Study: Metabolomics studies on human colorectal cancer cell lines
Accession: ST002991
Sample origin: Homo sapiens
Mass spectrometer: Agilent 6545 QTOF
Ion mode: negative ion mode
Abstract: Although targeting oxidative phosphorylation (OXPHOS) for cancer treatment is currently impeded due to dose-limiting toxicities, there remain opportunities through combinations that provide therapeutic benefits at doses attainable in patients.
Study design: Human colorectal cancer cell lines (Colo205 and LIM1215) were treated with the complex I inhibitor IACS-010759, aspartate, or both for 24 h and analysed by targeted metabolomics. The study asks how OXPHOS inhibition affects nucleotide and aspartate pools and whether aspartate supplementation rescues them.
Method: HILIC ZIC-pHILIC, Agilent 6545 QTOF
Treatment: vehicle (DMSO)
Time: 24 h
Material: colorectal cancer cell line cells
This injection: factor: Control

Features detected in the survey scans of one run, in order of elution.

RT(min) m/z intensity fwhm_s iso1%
29.04 274.882 2.3e3 7 -
29.04 692.824 1.8e3 10 -
29.05 344.061 3.6e3 25 -
29.05 408.899 2.0e3 10 -
29.06 165.018 5.8e3 61 -
29.06 251.030 5.5e3 30 -
29.06 165.036 3.6e3 49 -
29.06 426.081 3.2e3 14 -
29.06 853.163 3.1e3 61 -
29.06 306.075 3.0e3 33 -
29.06 347.124 2.8e3 30 -
29.06 293.890 2.4e3 7 -
29.06 196.904 1.9e3 5 -
29.06 630.012 1.9e3 22 -
29.06 529.042 1.9e3 6 -
29.07 343.056 3.1e3 25 -
29.07 189.032 3.0e3 8 -
29.07 253.528 2.6e3 18 -
29.07 544.870 2.2e3 5 -
29.07 441.894 2.0e3 7 -
29.07 623.820 2.0e3 5 -
29.07 466.869 1.9e3 3 -
29.07 501.837 1.9e3 7 -
29.08 208.025 7.7e3 72 -
29.08 164.051 5.2e3 78 -
29.08 355.079 2.9e3 11 -
29.08 596.828 2.8e3 10 -
29.08 621.824 2.7e3 7 -
29.08 174.957 2.6e3 7 -
29.08 380.927 2.6e3 7 -
29.08 235.007 2.5e3 14 -
29.08 412.090 2.5e3 6 -
29.08 345.042 2.3e3 5 -
29.08 413.880 2.1e3 4 -
29.08 335.058 2.1e3 11 -
29.08 415.874 2.1e3 7 -
29.08 352.858 2.0e3 5 -
29.08 700.797 2.0e3 4 -
29.08 561.857 1.9e3 10 -
29.08 302.949 1.9e3 10 -
29.08 475.866 1.9e3 4 -
29.08 294.890 1.8e3 5 -
29.09 347.103 4.6e3 72 -
29.09 670.095 4.1e3 65 59
29.09 376.030 2.9e3 56 -
29.09 335.036 2.9e3 23 -
29.09 439.898 2.6e3 9 -
29.09 499.841 2.4e3 7 -
29.09 239.159 2.0e3 14 -
29.09 362.894 1.9e3 7 -
29.10 436.109 7.2e3 6 -
29.10 121.044 2.1e3 22 -
29.12 379.931 2.2e3 11 -
29.13 209.027 1.9e3 10 -
29.13 268.993 1.9e3 3 -
29.14 208.042 3.7e3 74 -
29.14 100.946 2.3e3 5 -
29.15 293.196 1.8e3 6 -
29.17 335.040 2.4e3 4 -
29.23 342.024 2.5e3 39 -
29.24 594.990 2.1e3 5 -
29.30 469.943 2.4e3 26 -
29.31 653.083 2.0e3 26 -
29.31 326.050 1.8e3 4 -
29.32 247.458 5.5e3 7 -
29.35 544.990 4.3e3 6 -
29.35 337.925 3.7e3 14 -
29.35 191.018 2.3e3 40 -
29.36 380.998 2.7e3 8 -
29.36 328.945 2.4e3 36 -
29.39 239.159 2.1e3 16 -
29.40 268.992 2.0e3 13 -
29.42 90.010 8.0e3 112 -
29.42 437.088 2.9e3 91 -
29.42 291.159 2.1e3 9 -
29.43 238.979 2.4e3 3 -
29.44 155.989 8.4e3 48 -
29.44 276.044 4.2e3 16 -
29.44 189.033 2.7e3 20 -
29.44 335.037 2.6e3 14 -
29.44 276.062 2.2e3 5 -
29.44 194.987 1.9e3 4 -
29.45 396.864 8.2e3 5 -
29.45 339.220 7.8e3 35 22
29.45 485.132 7.6e3 16 32
29.45 528.041 6.0e3 28 31
29.45 232.925 5.7e3 5 -
29.45 265.149 5.2e3 20 -
29.45 513.163 4.6e3 14 42
29.45 340.202 4.1e3 19 -
29.45 79.958 4.0e3 30 -
29.45 440.895 3.9e3 6 -
29.45 272.883 3.4e3 11 -
29.45 391.092 2.8e3 87 -
29.45 144.060 2.7e3 19 -
29.45 605.017 2.5e3 16 -
29.45 544.843 2.2e3 9 -
29.45 253.528 2.2e3 5 -
29.45 327.183 2.1e3 10 -
29.45 617.161 2.1e3 16 -
29.45 630.013 2.0e3 12 -
29.45 395.868 2.0e3 3 -
29.45 426.078 1.9e3 9 -
29.47 172.974 7.6e3 8 -
29.47 440.872 6.7e3 8 37
29.47 326.186 6.5e3 26 -
29.47 397.083 6.3e3 46 -
29.47 297.172 6.1e3 20 -
29.47 527.066 5.8e3 20 -
29.47 335.901 5.6e3 5 -
29.47 411.088 5.3e3 8 -
29.47 484.878 5.2e3 9 36
29.47 292.891 4.5e3 4 -
29.47 233.020 4.1e3 30 -
29.47 439.874 4.1e3 6 -
29.47 396.887 4.1e3 5 -
29.47 518.849 3.9e3 7 -
29.47 135.961 3.7e3 5 -
29.47 588.850 3.5e3 16 -
29.47 137.940 3.4e3 9 -
29.47 474.843 3.4e3 3 -
29.47 414.877 3.3e3 5 -
29.47 411.113 2.7e3 6 -
29.47 136.937 2.7e3 13 -
29.47 471.116 2.6e3 22 -
29.47 306.075 2.6e3 10 -
29.47 500.838 2.5e3 3 -
29.47 364.914 2.2e3 9 -
29.47 341.196 2.2e3 3 -
29.47 259.921 2.1e3 5 -
29.47 171.012 2.0e3 4 -
29.47 137.955 1.9e3 3 -
29.47 388.891 1.9e3 7 -
29.47 379.930 1.9e3 5 -
29.48 344.061 3.4e3 21 -
29.48 338.899 2.8e3 14 -
29.48 232.943 2.5e3 3 -
29.49 329.091 2.9e3 39 -
29.49 335.041 2.5e3 4 -
29.49 79.969 2.2e3 26 -
29.49 95.993 2.0e3 25 -
29.49 121.043 1.9e3 18 -
29.50 156.004 4.7e3 49 -
29.50 560.897 4.6e3 28 -
29.50 183.012 2.7e3 55 -
29.50 116.929 1.8e3 13 -
29.51 617.103 1.9e3 14 -
29.52 283.282 4.1e3 41 -
29.52 717.100 2.6e3 14 -
29.52 726.104 2.4e3 42 -
29.53 90.021 3.8e3 124 -
29.53 634.072 3.0e3 64 -
29.56 121.030 3.8e3 116 -
29.57 328.945 2.0e3 18 -
29.58 391.097 2.3e3 7 -
29.61 191.018 2.1e3 13 -
29.62 418.098 3.7e3 4 -
29.62 644.983 2.0e3 4 -
29.63 247.460 6.1e3 5 -
29.63 250.978 4.8e3 35 -
29.67 326.030 3.2e3 52 -
29.68 373.082 3.5e3 72 -
29.68 241.965 2.2e3 23 -
29.69 594.987 2.2e3 4 -
29.70 670.122 2.0e3 8 -
29.71 250.977 3.9e3 45 -
29.71 717.098 2.2e3 9 -
29.74 436.110 5.5e3 11 -
29.74 111.013 2.6e3 96 -
29.75 560.899 4.6e3 5 -
29.75 670.100 2.5e3 9 -
29.75 268.994 2.3e3 16 -
29.75 293.197 1.9e3 6 -
29.76 380.998 3.0e3 5 -
29.76 338.993 2.0e3 14 -
29.79 494.993 5.0e3 8 -
29.79 419.077 1.9e3 3 -
29.79 238.127 1.8e3 8 -
29.80 538.983 2.1e3 5 -
29.82 308.150 1.9e3 14 -
29.83 120.053 3.4e3 6 -
29.83 268.029 2.3e3 76 -
29.84 281.002 5.0e3 26 -
29.85 111.000 5.0e3 100 -
29.85 744.952 4.2e3 121 -
29.88 293.196 1.9e3 6 -
29.89 418.098 4.4e3 29 -
29.89 284.267 2.4e3 22 -
29.91 239.158 1.9e3 16 -
29.91 451.104 1.9e3 5 -
29.91 395.978 1.9e3 5 -
29.92 608.106 2.1e3 23 -
29.93 717.597 2.0e3 17 -
29.93 388.992 1.8e3 13 -
29.94 326.029 2.9e3 11 -
29.94 416.111 2.0e3 24 -
29.95 329.113 2.0e3 14 -
29.96 594.989 2.9e3 18 -
29.98 312.192 1.9e3 12 -
30.01 331.000 4.8e3 24 -
